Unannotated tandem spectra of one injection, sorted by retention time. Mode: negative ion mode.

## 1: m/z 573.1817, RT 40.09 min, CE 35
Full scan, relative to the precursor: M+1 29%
(413.298 42)
(431.170 100)
(435.278 15)

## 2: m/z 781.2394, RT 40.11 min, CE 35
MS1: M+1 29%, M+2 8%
(490.400 7)
(533.346 16)
(534.488 35)
(535.348 75)
(551.519 10)
(555.258 5)
(556.670 5)
(583.461 7)
(607.440 9)
(649.433 7)
(693.229 6)
(694.351 19)
(696.461 6)
(721.465 45)
(723.580 14)
(739.276 100)
(747.526 9)
(748.363 5)
(753.465 14)
(755.764 11)
(764.185 7)
(765.193 14)

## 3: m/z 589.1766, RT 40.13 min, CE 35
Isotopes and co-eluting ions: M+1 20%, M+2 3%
(337.317 4)
(359.941 4)
(389.107 12)
(399.294 10)
(411.274 51)
(413.360 6)
(417.167 87)
(418.221 4)
(427.150 5)
(445.228 22)
(457.168 8)
(472.431 4)
(487.226 22)
(521.120 14)
(527.295 9)
(528.456 4)
(529.165 4)
(543.473 5)
(545.297 100)
(553.410 6)
(570.385 9)
(571.339 55)

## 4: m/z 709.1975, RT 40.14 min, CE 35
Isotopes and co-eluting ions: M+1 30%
(267.173 3)
(279.206 7)
(282.179 3)
(294.143 10)
(297.261 5)
(309.143 8)
(322.185 6)
(323.120 10)
(326.158 2)
(337.170 3)
(338.201 22)
(341.164 47)
(353.150 100)
(371.257 2)
(664.568 2)
(665.370 10)
(691.235 4)

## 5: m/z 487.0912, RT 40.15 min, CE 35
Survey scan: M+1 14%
(211.093 3)
(227.146 50)
(228.984 2)
(324.225 2)
(407.161 100)

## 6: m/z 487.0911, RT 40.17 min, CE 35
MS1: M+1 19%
(211.038 2)
(227.128 51)
(407.192 100)

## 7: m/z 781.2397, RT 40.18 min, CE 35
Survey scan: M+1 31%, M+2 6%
(331.163 4)
(489.334 5)
(491.307 12)
(531.398 5)
(533.267 22)
(534.397 33)
(535.367 27)
(538.563 4)
(566.608 4)
(576.478 6)
(620.216 6)
(621.406 4)
(653.795 4)
(693.318 15)
(694.567 15)
(695.354 100)
(721.469 11)
(739.049 51)
(740.676 6)
(741.333 5)
(751.767 5)
(765.315 10)

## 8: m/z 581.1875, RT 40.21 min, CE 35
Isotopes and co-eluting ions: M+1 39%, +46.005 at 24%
(167.029 6)
(168.087 10)
(169.015 4)
(239.023 14)
(257.153 9)
(275.221 3)
(283.105 10)
(301.109 96)
(371.227 20)
(389.276 7)
(397.170 7)
(403.297 3)
(413.185 5)
(414.179 3)
(415.191 89)
(420.157 4)
(433.158 100)
(507.260 41)
(521.284 19)
(539.473 5)
(551.192 33)
(565.190 44)

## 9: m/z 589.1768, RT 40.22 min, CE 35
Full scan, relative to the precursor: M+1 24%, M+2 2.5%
(381.356 17)
(382.319 10)
(408.194 5)
(411.696 6)
(412.301 32)
(413.387 5)
(417.356 26)
(418.368 5)
(445.221 8)
(446.331 7)
(461.539 5)
(488.188 11)
(503.255 22)
(504.355 10)
(511.455 8)
(540.680 6)
(544.035 17)
(545.734 29)
(546.428 100)
(554.329 13)
(571.388 28)
(572.277 20)

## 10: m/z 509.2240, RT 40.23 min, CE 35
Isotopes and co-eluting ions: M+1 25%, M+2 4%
(174.983 4)
(215.059 2)
(283.083 3)
(333.340 7)
(335.126 7)
(347.351 3)
(377.334 22)
(429.210 4)
(447.070 8)
(449.443 5)
(462.281 9)
(463.266 100)
(465.150 27)
(491.266 29)

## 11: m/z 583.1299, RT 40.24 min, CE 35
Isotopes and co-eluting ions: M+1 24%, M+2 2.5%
(168.029 9)
(169.044 4)
(239.088 9)
(275.137 5)
(283.144 12)
(297.196 4)
(301.164 77)
(371.172 18)
(375.112 4)
(387.121 4)
(389.131 4)
(397.156 6)
(413.322 4)
(414.347 7)
(415.205 80)
(433.154 100)
(507.197 38)
(521.376 18)
(539.284 9)
(547.366 4)
(551.263 31)
(565.236 33)

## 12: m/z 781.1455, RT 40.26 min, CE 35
(447.407 2)
(489.259 17)
(531.240 12)
(533.353 5)
(693.254 100)
(736.349 6)
(737.134 9)

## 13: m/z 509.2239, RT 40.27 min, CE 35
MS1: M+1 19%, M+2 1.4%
(157.106 2)
(160.931 3)
(175.084 3)
(215.190 4)
(283.141 6)
(311.091 3)
(333.285 4)
(335.182 4)
(347.209 5)
(359.398 3)
(377.352 24)
(429.442 2)
(447.211 17)
(449.366 7)
(462.507 16)
(463.369 100)
(465.210 48)
(473.387 3)
(491.209 47)

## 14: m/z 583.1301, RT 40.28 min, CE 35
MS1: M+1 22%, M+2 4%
(167.080 6)
(167.971 9)
(169.012 5)
(179.039 6)
(239.043 11)
(257.178 4)
(283.161 5)
(299.107 3)
(301.194 75)
(371.194 18)
(375.247 4)
(389.334 4)
(397.274 5)
(414.300 5)
(415.189 69)
(433.241 100)
(507.300 27)
(521.289 20)
(539.323 9)
(547.162 4)
(551.231 28)
(565.237 43)

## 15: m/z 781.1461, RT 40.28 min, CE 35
(489.281 20)
(531.193 11)
(533.229 4)
(572.894 3)
(693.230 100)
(736.220 3)
(737.037 18)

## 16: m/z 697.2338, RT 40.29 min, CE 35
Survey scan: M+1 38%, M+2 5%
(223.124 16)
(325.138 20)
(326.372 21)
(327.232 33)
(337.252 69)
(339.234 24)
(340.324 38)
(341.279 30)
(355.050 25)
(359.265 74)
(489.200 76)
(507.361 79)
(521.337 23)
(545.376 17)
(579.215 23)
(609.373 21)
(650.728 63)
(652.496 75)
(653.389 60)
(665.421 20)
(666.513 24)
(679.370 100)

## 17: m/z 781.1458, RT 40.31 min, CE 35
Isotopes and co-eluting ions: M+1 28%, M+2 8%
(489.273 17)
(531.187 12)
(693.348 100)
(736.878 16)

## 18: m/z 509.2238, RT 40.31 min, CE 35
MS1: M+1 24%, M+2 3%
(174.917 3)
(215.131 2)
(283.143 11)
(310.914 3)
(333.247 5)
(335.152 5)
(347.333 6)
(359.254 2)
(377.289 15)
(391.237 4)
(447.247 20)
(448.486 3)
(449.371 7)
(462.339 20)
(463.286 100)
(465.164 55)
(473.296 3)
(491.115 58)

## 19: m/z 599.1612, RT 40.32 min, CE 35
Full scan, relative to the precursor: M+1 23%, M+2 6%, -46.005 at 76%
(254.163 29)
(258.974 6)
(272.074 100)
(273.006 7)
(288.129 7)
(302.377 7)
(306.178 19)
(325.258 5)
(357.073 10)
(402.946 7)
(430.269 9)
(437.394 18)
(451.844 7)
(459.138 8)
(461.255 6)
(473.250 7)
(482.324 5)
(554.569 6)
(555.290 18)
(580.248 34)
(581.355 16)
(582.217 6)

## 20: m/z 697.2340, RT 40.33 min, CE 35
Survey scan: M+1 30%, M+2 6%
(223.187 11)
(327.192 32)
(337.045 44)
(345.096 17)
(355.123 13)
(359.194 28)
(385.237 10)
(488.982 40)
(503.165 10)
(507.470 49)
(521.213 10)
(579.290 11)
(591.484 11)
(607.361 12)
(609.141 33)
(611.199 12)
(624.489 11)
(635.406 12)
(651.164 60)
(652.347 26)
(653.329 89)
(679.332 100)

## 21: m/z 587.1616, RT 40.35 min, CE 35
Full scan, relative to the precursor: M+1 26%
(241.191 3)
(305.024 3)
(373.281 9)
(377.190 3)
(411.400 6)
(417.255 100)
(423.245 3)
(458.341 10)
(459.379 6)
(465.179 4)
(491.406 3)
(521.370 5)
(525.415 7)
(527.190 16)
(538.689 4)
(539.354 56)
(541.390 5)
(543.219 71)
(555.189 4)
(557.506 3)
(569.225 30)
(579.029 3)

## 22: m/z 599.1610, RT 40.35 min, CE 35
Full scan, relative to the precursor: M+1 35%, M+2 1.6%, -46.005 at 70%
(254.090 29)
(272.112 100)
(273.194 18)
(288.288 23)
(291.142 19)
(306.218 47)
(357.175 17)
(403.272 11)
(429.304 11)
(430.281 11)
(431.278 15)
(437.204 43)
(467.161 8)
(469.212 21)
(473.190 16)
(503.321 13)
(513.568 7)
(519.329 10)
(552.657 7)
(563.367 25)
(580.327 23)
(581.358 71)

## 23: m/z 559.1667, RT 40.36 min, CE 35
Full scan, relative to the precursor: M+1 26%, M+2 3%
(177.082 14)
(221.063 100)
(337.305 2)

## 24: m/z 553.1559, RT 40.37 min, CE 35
(167.039 100)
(193.016 2)
(194.970 4)
(214.058 3)
(327.192 7)
(357.384 8)
(373.038 2)
(375.139 77)
(385.227 38)
(389.327 2)
(389.978 3)
(391.328 6)
(403.303 6)
(421.289 2)
(432.463 3)
(506.610 7)
(509.234 4)
(511.451 2)
(517.109 3)
(535.006 5)

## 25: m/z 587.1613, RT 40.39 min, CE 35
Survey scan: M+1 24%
(240.988 5)
(249.118 3)
(304.876 3)
(326.928 3)
(329.236 4)
(343.145 3)
(373.154 11)
(399.154 10)
(417.233 100)
(458.316 6)
(459.268 4)
(465.144 3)
(479.293 8)
(525.195 15)
(527.262 14)
(539.223 39)
(541.134 5)
(542.781 9)
(543.403 47)
(557.428 4)
(568.284 4)
(569.211 22)

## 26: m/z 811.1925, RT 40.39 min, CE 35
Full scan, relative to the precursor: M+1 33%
(563.254 49)
(605.320 100)
(766.967 44)

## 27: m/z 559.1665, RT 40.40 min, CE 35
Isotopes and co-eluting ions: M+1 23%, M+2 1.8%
(177.089 13)
(221.042 100)
(337.133 4)
(515.077 2)

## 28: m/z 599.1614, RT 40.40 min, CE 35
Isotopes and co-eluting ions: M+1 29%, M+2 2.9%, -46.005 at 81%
(179.013 10)
(210.097 6)
(254.162 42)
(272.167 100)
(273.224 18)
(291.142 5)
(306.088 52)
(307.155 13)
(351.203 5)
(423.195 7)
(437.110 26)
(467.381 17)
(469.204 6)
(473.176 9)
(479.267 12)
(554.714 10)
(563.435 5)
(579.621 11)
(580.436 13)
(581.057 6)
(581.693 4)
(582.373 4)

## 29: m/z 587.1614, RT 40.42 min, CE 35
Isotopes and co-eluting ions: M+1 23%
(249.263 5)
(285.097 4)
(343.145 9)
(373.136 15)
(391.095 4)
(411.205 8)
(417.170 100)
(457.319 7)
(458.664 4)
(459.437 4)
(461.291 4)
(499.347 4)
(509.072 6)
(525.457 19)
(527.186 20)
(538.726 12)
(539.343 30)
(541.327 6)
(543.234 89)
(557.317 5)
(568.845 17)
(569.469 28)

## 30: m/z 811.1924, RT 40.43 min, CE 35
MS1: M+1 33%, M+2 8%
(563.246 38)
(605.257 100)
(766.956 39)

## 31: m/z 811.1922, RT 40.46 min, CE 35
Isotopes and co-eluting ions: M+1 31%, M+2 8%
(563.330 36)
(605.310 100)
(767.008 42)

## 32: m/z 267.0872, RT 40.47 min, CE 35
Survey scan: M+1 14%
(86.879 48)
(179.137 100)
(205.076 6)

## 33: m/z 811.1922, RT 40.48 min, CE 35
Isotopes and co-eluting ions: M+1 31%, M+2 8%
(563.252 28)
(605.221 100)
(606.259 3)
(766.965 40)
(768.146 2)

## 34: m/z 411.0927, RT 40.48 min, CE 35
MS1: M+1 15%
(162.926 6)
(192.062 4)
(207.092 25)
(239.022 4)
(241.126 4)
(250.109 3)
(278.219 3)
(281.062 3)
(322.942 4)
(325.348 4)
(331.223 3)
(339.310 3)
(349.434 2)
(351.148 100)
(363.156 3)
(365.321 9)
(367.176 73)
(369.120 6)
(377.272 2)
(393.204 3)

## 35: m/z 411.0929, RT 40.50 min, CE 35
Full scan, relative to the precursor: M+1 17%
(142.079 3)
(162.950 3)
(207.118 18)
(241.061 13)
(249.004 3)
(278.109 2)
(304.943 3)
(351.206 100)
(353.254 5)
(365.034 2)
(367.108 54)
(369.118 4)
(389.101 6)
(392.471 5)
(393.280 10)

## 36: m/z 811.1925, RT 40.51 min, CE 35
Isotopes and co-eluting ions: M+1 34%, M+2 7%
(563.275 19)
(605.271 100)
(767.001 29)

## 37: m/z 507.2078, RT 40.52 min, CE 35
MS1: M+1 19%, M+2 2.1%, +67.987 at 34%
(156.987 2)
(175.007 3)
(190.925 3)
(193.062 4)
(196.004 2)
(283.108 4)
(311.133 3)
(389.277 3)
(421.289 6)
(447.331 14)
(461.316 100)
(463.377 3)
(471.156 4)
(489.192 31)

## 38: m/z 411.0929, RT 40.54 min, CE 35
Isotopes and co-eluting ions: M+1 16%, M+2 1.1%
(163.172 5)
(192.079 6)
(204.999 2)
(207.031 25)
(241.157 7)
(281.237 4)
(323.185 3)
(343.272 3)
(351.180 100)
(365.146 9)
(367.199 58)
(369.220 9)
(390.459 6)
(392.251 2)
(395.663 5)
(396.455 6)

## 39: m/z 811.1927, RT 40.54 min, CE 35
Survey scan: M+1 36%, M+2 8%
(519.172 2)
(563.218 18)
(605.244 100)
(606.280 2)
(766.968 31)

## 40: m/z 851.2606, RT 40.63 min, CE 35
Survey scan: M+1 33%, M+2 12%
(267.176 3)
(415.267 4)
(545.343 3)
(583.199 100)
(806.332 5)

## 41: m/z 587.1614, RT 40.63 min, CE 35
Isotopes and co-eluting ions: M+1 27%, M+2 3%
(305.934 18)
(363.339 15)
(373.245 34)
(374.095 14)
(399.314 14)
(408.907 31)
(411.263 18)
(417.130 64)
(418.117 39)
(446.245 24)
(501.153 28)
(522.450 13)
(527.255 28)
(539.171 87)
(540.205 76)
(541.668 16)
(542.484 13)
(543.204 24)
(544.214 100)
(557.388 16)
(569.241 45)
(571.135 26)

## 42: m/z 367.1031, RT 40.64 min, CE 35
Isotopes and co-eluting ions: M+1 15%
(118.966 14)
(162.981 100)
(279.100 3)
(323.188 10)
(349.153 2)

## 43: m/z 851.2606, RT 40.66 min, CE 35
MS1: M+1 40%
(267.100 4)
(583.166 100)
(806.291 2)
(807.281 2)

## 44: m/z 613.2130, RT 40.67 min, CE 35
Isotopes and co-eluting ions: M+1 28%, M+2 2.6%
(196.960 15)
(208.946 13)
(271.916 10)
(283.103 10)
(292.899 5)
(311.132 10)
(340.993 5)
(357.356 12)
(402.998 7)
(405.055 100)
(433.245 15)
(441.120 6)
(444.489 8)
(445.317 16)
(451.327 52)
(459.258 19)
(462.249 5)
(473.156 63)
(479.177 9)
(566.857 15)
(568.543 8)
(570.265 6)

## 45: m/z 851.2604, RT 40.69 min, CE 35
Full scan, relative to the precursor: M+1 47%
(267.163 3)
(415.202 4)
(583.187 100)
(807.223 4)

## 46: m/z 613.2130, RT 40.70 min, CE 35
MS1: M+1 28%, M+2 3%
(195.123 4)
(197.119 3)
(209.116 6)
(272.091 4)
(283.081 7)
(297.145 3)
(305.226 3)
(311.161 5)
(357.185 6)
(403.071 3)
(405.008 100)
(433.311 19)
(441.145 5)
(445.220 10)
(451.330 44)
(457.269 4)
(459.206 13)
(473.263 49)
(479.109 4)
(566.931 26)
(569.432 5)
(595.358 6)

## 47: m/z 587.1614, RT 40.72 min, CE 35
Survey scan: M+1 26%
(189.186 3)
(241.163 6)
(265.062 9)
(285.120 4)
(355.098 2)
(373.126 26)
(399.243 25)
(417.189 100)
(527.360 30)
(529.264 32)
(545.222 44)
(553.314 4)
(571.349 43)

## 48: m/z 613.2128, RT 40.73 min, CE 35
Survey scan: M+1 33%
(195.185 3)
(196.991 3)
(209.036 3)
(252.936 4)
(293.171 3)
(311.101 3)
(357.140 7)
(405.116 100)
(433.070 4)
(441.148 8)
(443.299 3)
(445.029 7)
(451.162 24)
(457.297 3)
(459.294 10)
(473.245 46)
(566.669 34)
(567.426 3)
(569.302 4)
(580.186 2)
(594.593 3)
(595.466 6)

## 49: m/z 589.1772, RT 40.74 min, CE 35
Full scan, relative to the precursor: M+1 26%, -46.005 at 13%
(241.148 7)
(265.167 7)
(285.221 4)
(373.245 21)
(399.278 27)
(417.190 100)
(527.380 31)
(529.315 33)
(544.607 4)
(545.265 46)
(571.241 48)

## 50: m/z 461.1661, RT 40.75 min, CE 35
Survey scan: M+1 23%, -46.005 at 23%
(241.016 4)
(293.098 3)
(373.263 2)
(415.200 100)

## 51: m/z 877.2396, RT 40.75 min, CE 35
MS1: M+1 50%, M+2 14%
(547.265 14)
(565.259 9)
(715.271 100)

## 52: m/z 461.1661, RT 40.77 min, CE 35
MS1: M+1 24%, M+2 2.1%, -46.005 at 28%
(241.065 3)
(293.166 3)
(367.247 3)
(373.370 2)
(415.213 100)
(425.267 3)

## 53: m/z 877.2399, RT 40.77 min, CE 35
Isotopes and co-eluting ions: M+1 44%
(547.267 14)
(565.287 9)
(715.269 100)

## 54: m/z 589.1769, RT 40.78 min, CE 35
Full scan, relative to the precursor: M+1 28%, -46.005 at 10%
(241.123 8)
(265.111 7)
(285.131 4)
(373.186 17)
(399.230 26)
(417.211 100)
(527.335 24)
(529.325 32)
(545.252 38)
(553.363 5)
(571.223 46)

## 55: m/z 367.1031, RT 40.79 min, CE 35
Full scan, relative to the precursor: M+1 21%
(119.012 20)
(162.954 100)
(279.115 4)
(323.092 12)
(349.020 2)

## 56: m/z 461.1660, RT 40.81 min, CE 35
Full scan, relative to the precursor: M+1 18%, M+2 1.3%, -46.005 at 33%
(241.122 4)
(415.222 100)

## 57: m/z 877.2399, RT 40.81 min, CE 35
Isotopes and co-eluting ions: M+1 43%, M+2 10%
(547.363 14)
(565.294 10)
(715.304 100)

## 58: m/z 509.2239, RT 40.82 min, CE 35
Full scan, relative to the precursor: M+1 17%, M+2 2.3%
(167.023 8)
(272.271 10)
(283.088 6)
(311.090 100)
(333.352 2)
(346.260 2)
(347.267 4)
(423.228 2)
(447.309 10)
(449.178 4)
(462.363 13)
(463.329 57)
(465.242 42)
(490.695 11)
(491.349 26)

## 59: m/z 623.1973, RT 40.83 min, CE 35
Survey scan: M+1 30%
(289.134 5)
(355.058 6)
(375.246 14)
(379.316 8)
(447.370 20)
(455.292 13)
(461.365 6)
(473.277 7)
(519.489 7)
(520.276 6)
(533.236 7)
(535.278 7)
(542.262 15)
(543.285 30)
(560.214 10)
(560.846 8)
(576.661 15)
(579.181 100)
(595.002 8)
(601.630 8)
(605.407 25)
(606.394 8)

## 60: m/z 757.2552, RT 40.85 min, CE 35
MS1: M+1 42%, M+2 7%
(261.307 21)
(483.122 13)
(485.229 18)
(514.084 13)
(559.951 20)
(579.231 13)
(580.811 14)
(581.710 26)
(593.097 14)
(594.304 14)
(594.959 33)
(619.424 25)
(635.519 15)
(665.442 15)
(671.029 26)
(671.759 19)
(697.270 18)
(710.301 21)
(711.209 54)
(713.239 85)
(737.206 30)
(739.341 100)

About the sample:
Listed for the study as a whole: Petroselinum crispum, blank sample
MS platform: LTQ-FT (Thermo Fisher Scientific)
Sample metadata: cultivar: Paramount; treatment: cultivation shelf grown; tissue: root; organism: Petroselinum crispum
Data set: LC-MS analysis of parsley
